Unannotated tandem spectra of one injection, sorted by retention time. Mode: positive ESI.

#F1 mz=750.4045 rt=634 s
709.3819 (100), 710.3804 (59), 711.3862 (34), 712.3776 (18), 616.5563 (16), 226.9521 (11), 617.5712 (8), 713.3968 (7), 693.3513 (6), 135.0028 (6)

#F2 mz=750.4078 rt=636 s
709.3812 (100), 711.3732 (64), 710.3875 (38), 712.3940 (27), 616.5487 (25), 712.3331 (15), 226.9397 (14), 158.9587 (11), 617.5645 (10), 709.2589 (9)

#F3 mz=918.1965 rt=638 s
915.1902 (100), 916.1913 (57), 914.1922 (47), 918.1844 (18), 915.0723 (13), 226.9531 (7), 916.0065 (4), 913.1756 (3), 914.9878 (3), 158.9613 (3)

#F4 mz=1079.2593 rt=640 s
1077.2632 (100), 1079.2617 (96), 357.0654 (3), 226.9493 (2), 355.0685 (2), 356.0652 (2)

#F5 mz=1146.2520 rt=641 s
541.1168 (100), 542.1167 (54), 1078.2657 (50), 581.1154 (49), 1077.2689 (47), 615.1336 (45), 1079.2561 (45), 543.1172 (36), 1080.2666 (34), 467.0965 (25)

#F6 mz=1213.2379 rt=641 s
1079.2618 (100), 1077.2612 (95), 1078.2618 (86), 1080.2637 (50), 1081.2633 (27), 541.1180 (13), 542.1213 (10), 1082.2649 (6), 581.1091 (5), 543.1254 (5)

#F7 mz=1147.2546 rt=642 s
541.1196 (100), 542.1193 (58), 1078.2640 (58), 1079.2623 (48), 1077.2675 (46), 543.1193 (42), 581.1110 (40), 1080.2657 (36), 615.1367 (36), 616.1403 (26)

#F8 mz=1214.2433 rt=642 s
1078.2686 (100), 1079.2662 (96), 1077.2625 (91), 1080.2682 (66), 1081.2646 (30), 541.1223 (12), 1082.2660 (11), 542.1089 (7), 581.1075 (6), 1078.0641 (6)

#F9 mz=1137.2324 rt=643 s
1137.2297 (100), 1078.2816 (53), 1079.2753 (34), 1077.2625 (29), 1080.2793 (25), 1077.1760 (14), 1081.2476 (13), 1135.2561 (9), 299.0559 (9), 361.0114 (9)

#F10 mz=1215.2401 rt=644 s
1078.2704 (100), 1079.2662 (98), 1077.2692 (90), 1080.2720 (68), 1081.2632 (39), 1082.2513 (14), 541.1201 (10), 542.1271 (9), 1079.0988 (8), 542.0958 (6)

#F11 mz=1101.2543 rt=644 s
541.1182 (100), 542.1190 (50), 543.1199 (36), 615.1412 (32), 467.1022 (30), 544.1153 (17), 616.1532 (14), 581.1133 (14), 468.1022 (12), 617.1361 (11)

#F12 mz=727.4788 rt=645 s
727.4810 (100), 685.4337 (18), 226.9534 (10), 686.4008 (6), 176.0625 (4), 153.0543 (4), 132.9828 (4), 464.9696 (3), 687.4614 (3)

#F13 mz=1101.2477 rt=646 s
541.1199 (100), 542.1179 (40), 467.1086 (37), 615.1431 (37), 543.1221 (35), 617.1248 (19), 581.1155 (18), 469.0975 (17), 616.1411 (16), 468.1064 (16)

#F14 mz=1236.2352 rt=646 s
541.1210 (100), 542.1182 (50), 543.1242 (32), 581.1102 (30), 615.1318 (26), 467.1089 (19), 616.1401 (18), 655.1356 (18), 617.1561 (16), 617.1226 (12)

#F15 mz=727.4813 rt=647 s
727.4807 (100), 685.4351 (15), 686.4332 (6), 725.4602 (5), 686.3777 (3), 685.3463 (3), 226.9534 (3), 687.4050 (3), 243.9383 (2), 158.9499 (2)

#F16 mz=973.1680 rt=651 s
226.9509 (100), 362.9293 (43), 430.9113 (32), 973.1696 (29), 294.9367 (28), 498.8941 (13), 158.9673 (8), 227.9422 (8), 167.0602 (6), 467.1061 (6)

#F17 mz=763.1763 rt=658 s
763.1766 (100), 299.0642 (10), 167.0560 (7), 301.0570 (6), 239.0956 (6), 300.0609 (6), 359.0266 (5), 361.0262 (4), 225.0418 (4), 360.0307 (3)

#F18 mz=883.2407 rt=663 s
883.2405 (100), 237.0771 (40), 226.9487 (28), 238.0767 (20), 239.0758 (18), 270.9837 (14), 336.9305 (9), 312.1147 (9), 269.9919 (8), 362.9378 (8)

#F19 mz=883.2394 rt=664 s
883.2411 (100), 237.0793 (38), 270.9798 (30), 238.0792 (25), 239.0748 (16), 226.9526 (15), 406.9638 (13), 135.0049 (8), 273.0018 (6), 241.0757 (6)

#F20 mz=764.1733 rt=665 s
764.1785 (100), 226.9469 (19), 167.0544 (18), 239.0965 (15), 299.0560 (13), 301.0583 (12), 200.9518 (11), 218.9220 (10), 361.0294 (9), 216.9184 (9)

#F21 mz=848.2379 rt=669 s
237.0793 (100), 355.0670 (34), 299.0628 (22), 238.0799 (22), 239.0841 (16), 356.0618 (14), 226.9477 (13), 299.0283 (12), 301.0616 (12), 415.0324 (11)

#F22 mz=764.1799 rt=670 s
764.1854 (100), 226.9533 (37), 299.0592 (24), 241.0936 (20), 240.0968 (20), 300.0615 (16), 359.0188 (15), 158.9631 (14), 225.0456 (14), 360.0262 (13)

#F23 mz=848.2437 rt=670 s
237.0801 (100), 238.0800 (19), 299.0600 (14), 239.0828 (10), 226.9447 (10), 167.0543 (8), 355.0733 (7), 181.0592 (6), 356.0758 (6), 352.8941 (5)

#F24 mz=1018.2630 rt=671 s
1018.2648 (100), 355.0599 (11), 226.9484 (10), 237.0791 (10), 270.9821 (7), 299.0589 (7), 362.9149 (7), 300.0576 (6), 357.0673 (6), 359.0255 (6)

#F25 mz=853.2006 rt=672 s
853.1948 (100), 237.0691 (47), 226.9497 (30), 239.0839 (23), 238.0847 (21), 243.9352 (17), 851.6892 (16), 158.9659 (15), 850.6682 (15), 362.9296 (9)

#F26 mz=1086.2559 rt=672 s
521.1070 (100), 1018.2646 (94), 541.1234 (90), 1019.2567 (89), 1017.2700 (82), 1020.2567 (65), 542.1166 (41), 522.1146 (34), 447.0897 (29), 523.1102 (28)

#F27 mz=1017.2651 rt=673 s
1017.2607 (100), 355.0672 (14), 237.0769 (12), 356.0693 (10), 299.0600 (9), 357.0663 (7), 359.0260 (6), 371.1016 (6), 430.0904 (5), 373.0805 (5)

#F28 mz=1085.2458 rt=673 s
1017.2594 (100), 1018.2635 (96), 1019.2639 (90), 541.1218 (70), 521.1087 (68), 1020.2614 (41), 447.0889 (35), 542.1208 (34), 522.1067 (29), 467.1015 (27)

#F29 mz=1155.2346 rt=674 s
1017.2631 (100), 1018.2650 (99), 1019.2618 (99), 1020.2581 (62), 1021.2581 (43), 1018.1536 (19), 1022.2516 (14), 521.1080 (7), 1023.2404 (6), 1019.0883 (6)

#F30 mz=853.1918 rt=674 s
853.1943 (100), 237.0811 (52), 239.0765 (23), 238.0705 (20), 226.9501 (15), 355.0595 (11), 356.0652 (10), 360.0184 (9), 243.9273 (8), 359.0423 (7)

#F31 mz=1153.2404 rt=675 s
1018.2670 (100), 1017.2650 (91), 1019.2574 (78), 1020.2576 (46), 1021.2692 (21), 1021.2260 (14), 1018.1204 (9), 1020.1411 (9), 521.1134 (6), 1022.2560 (6)

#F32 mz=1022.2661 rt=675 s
1019.2620 (100), 1020.2558 (64), 1018.2610 (57), 1022.2562 (19), 1017.2569 (5), 1018.0251 (3), 226.9534 (2), 1020.0200 (2)

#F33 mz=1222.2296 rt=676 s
226.9501 (100), 158.9662 (35), 1017.2559 (33), 1018.2525 (29), 1020.2587 (17), 1019.2651 (14), 521.0969 (11), 447.0931 (10), 595.1254 (9), 541.0889 (8)

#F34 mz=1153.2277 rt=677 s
1018.2642 (100), 1017.2603 (99), 1019.2549 (79), 1020.2623 (46), 1021.2536 (18), 406.9456 (14), 1019.0841 (9), 1017.1263 (8), 521.1160 (8), 1022.2544 (8)

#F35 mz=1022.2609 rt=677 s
1019.2576 (100), 1020.2582 (87), 1018.2610 (63), 1022.2516 (18), 226.9446 (10), 1020.1115 (8), 1019.0833 (8), 1018.9810 (6), 1017.2712 (6), 1018.0399 (5)

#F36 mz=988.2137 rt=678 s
988.2127 (100), 226.9468 (15), 223.0639 (11), 360.0292 (9), 356.0700 (9), 225.0468 (8), 372.0897 (8), 299.0570 (8), 357.0416 (7), 371.1081 (7)

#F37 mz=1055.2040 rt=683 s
565.0803 (100), 467.0992 (81), 566.0838 (44), 541.1166 (42), 987.1915 (35), 491.0684 (30), 567.0853 (30), 226.9507 (25), 468.1053 (24), 542.1130 (23)

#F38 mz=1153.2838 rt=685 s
1153.2861 (100), 1151.2845 (92), 355.0684 (6), 357.0697 (5), 371.0981 (3), 430.0909 (3), 372.1025 (3), 429.0826 (2), 431.0907 (2), 356.0673 (2)

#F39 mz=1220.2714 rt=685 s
541.1192 (100), 542.1213 (51), 655.1323 (47), 1153.2898 (42), 1152.2900 (40), 1151.2792 (39), 615.1412 (38), 543.1219 (33), 1154.2937 (29), 467.1006 (28)

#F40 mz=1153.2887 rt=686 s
1153.2893 (100), 1151.2902 (90), 355.0705 (4), 357.0703 (3), 373.0962 (3), 371.0980 (3), 356.0699 (3), 1150.9863 (2), 431.0844 (2)

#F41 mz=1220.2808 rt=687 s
541.1205 (100), 542.1227 (47), 1152.2928 (45), 1153.2871 (44), 1151.2900 (43), 655.1358 (41), 543.1173 (40), 615.1418 (37), 1154.2823 (29), 656.1363 (28)

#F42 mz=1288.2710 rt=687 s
1153.2887 (100), 1151.2932 (94), 1152.2871 (93), 1154.2850 (60), 1155.2831 (35), 541.1218 (14), 1156.3043 (12), 655.1354 (9), 1152.0703 (8), 1157.2562 (6)

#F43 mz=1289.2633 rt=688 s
1153.2836 (100), 1152.2817 (92), 1151.2819 (87), 1154.2904 (77), 1155.2825 (38), 1156.2885 (23), 541.1102 (17), 542.1207 (11), 615.1419 (9), 655.1268 (7)

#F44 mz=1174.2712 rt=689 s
541.1199 (100), 542.1158 (57), 467.0958 (49), 615.1415 (42), 655.1268 (37), 543.1238 (27), 616.1445 (20), 468.0969 (18), 616.1139 (16), 617.1243 (14)

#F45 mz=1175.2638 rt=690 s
541.1193 (100), 542.1169 (52), 467.1008 (40), 543.1221 (38), 615.1404 (21), 468.0906 (21), 655.1300 (20), 616.1478 (17), 656.1396 (17), 544.1094 (16)

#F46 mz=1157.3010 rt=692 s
1153.2903 (100), 1155.2926 (97), 1154.2792 (94), 1152.2964 (28), 1157.2843 (20), 1155.1233 (10), 1154.0652 (5), 1153.0609 (4), 1152.9542 (4), 1018.2227 (4)

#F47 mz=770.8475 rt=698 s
226.9502 (100), 158.9635 (31), 294.9360 (14), 362.9253 (11), 430.9150 (8), 362.8954 (7), 227.9559 (4), 296.9862 (4), 260.2080 (3)

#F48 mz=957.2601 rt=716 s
237.0793 (100), 957.2551 (70), 238.0814 (33), 239.0731 (31), 226.9543 (29), 311.1010 (12), 237.0514 (12), 294.9422 (10), 158.9685 (10), 299.0499 (8)

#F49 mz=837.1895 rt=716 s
226.9543 (100), 837.1982 (31), 362.9265 (18), 239.0947 (14), 430.9169 (13), 158.9615 (11), 356.0782 (10), 300.0528 (8), 301.0631 (7), 294.9376 (7)

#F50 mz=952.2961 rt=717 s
237.0783 (100), 226.9494 (28), 270.9801 (18), 239.0764 (15), 238.0802 (15), 158.9619 (7), 362.9186 (6), 474.9091 (6), 610.9386 (6), 338.9517 (6)

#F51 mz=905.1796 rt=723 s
226.9505 (100), 362.9257 (35), 430.9139 (26), 837.1940 (24), 294.9362 (18), 838.2022 (17), 839.1899 (13), 158.9619 (11), 498.9022 (9), 840.1938 (9)

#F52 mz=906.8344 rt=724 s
226.9513 (100), 362.9227 (44), 430.9121 (39), 294.9398 (25), 838.1928 (23), 837.1976 (18), 158.9621 (14), 839.1912 (12), 498.8851 (8), 841.1945 (8)

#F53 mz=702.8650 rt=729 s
226.9506 (100), 158.9639 (38), 362.9232 (11), 294.9391 (9), 335.2054 (4), 227.9551 (3), 362.8626 (3), 243.9321 (3), 216.9242 (3), 158.9109 (2)

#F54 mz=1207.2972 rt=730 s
1207.2925 (100), 226.9505 (33), 430.9171 (10), 158.9636 (8), 362.9219 (7), 498.9055 (6), 359.0139 (4), 702.8691 (4), 355.0720 (4), 566.8888 (4)

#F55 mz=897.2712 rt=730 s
226.9512 (100), 200.9455 (24), 158.9574 (19), 420.8875 (17), 216.9194 (16), 336.9254 (14), 362.9165 (12), 404.9218 (11), 294.9375 (10), 421.9077 (9)

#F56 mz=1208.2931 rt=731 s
1208.2902 (100), 226.9494 (23), 158.9675 (6), 362.9313 (5), 430.9140 (5), 566.8942 (3), 294.9339 (3), 498.8811 (2), 770.8460 (2), 592.8069 (2)

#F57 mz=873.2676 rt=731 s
226.9501 (100), 362.9217 (28), 158.9581 (25), 430.8993 (14), 227.9547 (13), 200.9453 (13), 336.9262 (8), 146.9788 (6), 294.9304 (6), 437.8707 (5)

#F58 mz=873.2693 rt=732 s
226.9525 (100), 362.9250 (33), 158.9638 (20), 430.9041 (19), 200.9512 (11), 498.8991 (9), 702.8647 (7), 566.8903 (6), 294.9398 (5), 227.9607 (5)

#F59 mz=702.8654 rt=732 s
226.9509 (100), 158.9641 (19), 362.9272 (11), 227.9512 (4), 430.9120 (4), 294.9373 (3), 228.9531 (2)

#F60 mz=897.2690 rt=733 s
226.9525 (100), 362.9229 (28), 216.9240 (25), 430.9150 (21), 352.8981 (21), 420.8811 (20), 158.9630 (11), 422.8781 (11), 488.8615 (9), 354.8795 (8)

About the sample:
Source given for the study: animalia
Instrument: maXis
Preparation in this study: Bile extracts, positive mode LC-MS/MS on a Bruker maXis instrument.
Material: bile
Method: positive mode LC-MS/MS, maXis
Title: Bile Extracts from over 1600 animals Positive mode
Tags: Bile Acids, Animals, Bile Salts
